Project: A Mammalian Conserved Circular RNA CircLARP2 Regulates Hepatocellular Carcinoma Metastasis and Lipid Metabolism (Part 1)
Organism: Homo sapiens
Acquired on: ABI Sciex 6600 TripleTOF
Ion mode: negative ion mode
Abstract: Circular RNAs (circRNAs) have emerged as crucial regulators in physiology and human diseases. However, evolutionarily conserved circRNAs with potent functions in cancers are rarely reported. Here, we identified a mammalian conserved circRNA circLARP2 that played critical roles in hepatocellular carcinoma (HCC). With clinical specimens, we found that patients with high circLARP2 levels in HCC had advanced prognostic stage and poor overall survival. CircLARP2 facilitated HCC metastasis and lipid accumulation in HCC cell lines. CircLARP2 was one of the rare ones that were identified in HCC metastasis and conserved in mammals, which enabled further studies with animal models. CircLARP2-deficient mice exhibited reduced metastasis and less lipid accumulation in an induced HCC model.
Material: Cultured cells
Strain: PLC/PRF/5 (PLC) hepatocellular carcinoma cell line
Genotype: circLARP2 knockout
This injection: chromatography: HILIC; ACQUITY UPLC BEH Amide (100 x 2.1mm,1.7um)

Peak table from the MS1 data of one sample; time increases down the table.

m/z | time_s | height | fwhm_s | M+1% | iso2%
1603.207 | 672 | 2.3e5 | 18 | - | -
217.793 | 672 | 2.2e5 | 14 | - | -
841.652 | 672 | 8.3e5 | 6 | 54 | -
1445.119 | 672 | 2.2e5 | 7 | - | -
217.798 | 672 | 1.9e5 | 7 | - | -
764.964 | 672 | 1.9e5 | 6 | - | -
1560.200 | 673 | 9.8e5 | 13 | 110 | -
1577.192 | 673 | 3.4e5 | 16 | 71 | -
1473.143 | 673 | 1.7e5 | 6 | - | -
790.176 | 674 | 7.6e5 | 13 | 49 | -
1547.164 | 674 | 3.0e5 | 14 | - | -
1499.156 | 674 | 1.3e5 | 6 | - | -
1489.145 | 675 | 8.6e5 | 14 | - | -
1604.189 | 675 | 6.5e5 | 9 | 89 | 37
596.475 | 675 | 6.0e5 | 7 | 58 | -
920.558 | 675 | 5.0e5 | 11 | - | -
792.006 | 675 | 4.9e5 | 11 | - | -
1191.780 | 675 | 2.3e5 | 5 | - | -
841.577 | 675 | 1.9e5 | 5 | - | -
271.211 | 675 | 1.9e5 | 6 | - | -
1497.148 | 677 | 7.9e5 | 12 | - | -
1050.680 | 677 | 4.0e5 | 6 | - | -
1476.145 | 677 | 4.0e5 | 5 | - | -
874.563 | 677 | 1.9e5 | 12 | - | -
1523.165 | 678 | 1.2e6 | 8 | 51 | -
915.600 | 678 | 4.7e5 | 8 | 53 | -
1526.165 | 678 | 2.6e5 | 9 | - | -
466.332 | 678 | 1.7e5 | 8 | - | -
828.617 | 678 | 8.5e5 | 17 | 46 | -
1024.665 | 678 | 2.4e5 | 5 | - | -
1150.750 | 679 | 8.2e5 | 7 | 83 | 26
1586.219 | 679 | 6.0e5 | 8 | 86 | -
550.523 | 679 | 3.8e5 | 6 | - | -
879.636 | 679 | 2.0e5 | 5 | - | -
908.599 | 679 | 1.7e5 | 6 | - | -
1553.187 | 679 | 1.5e5 | 5 | - | -
686.514 | 679 | 1.4e5 | 8 | - | -
1548.181 | 680 | 5.6e5 | 7 | 82 | 84
876.617 | 680 | 3.8e5 | 7 | - | -
1630.205 | 680 | 3.6e5 | 7 | 69 | -
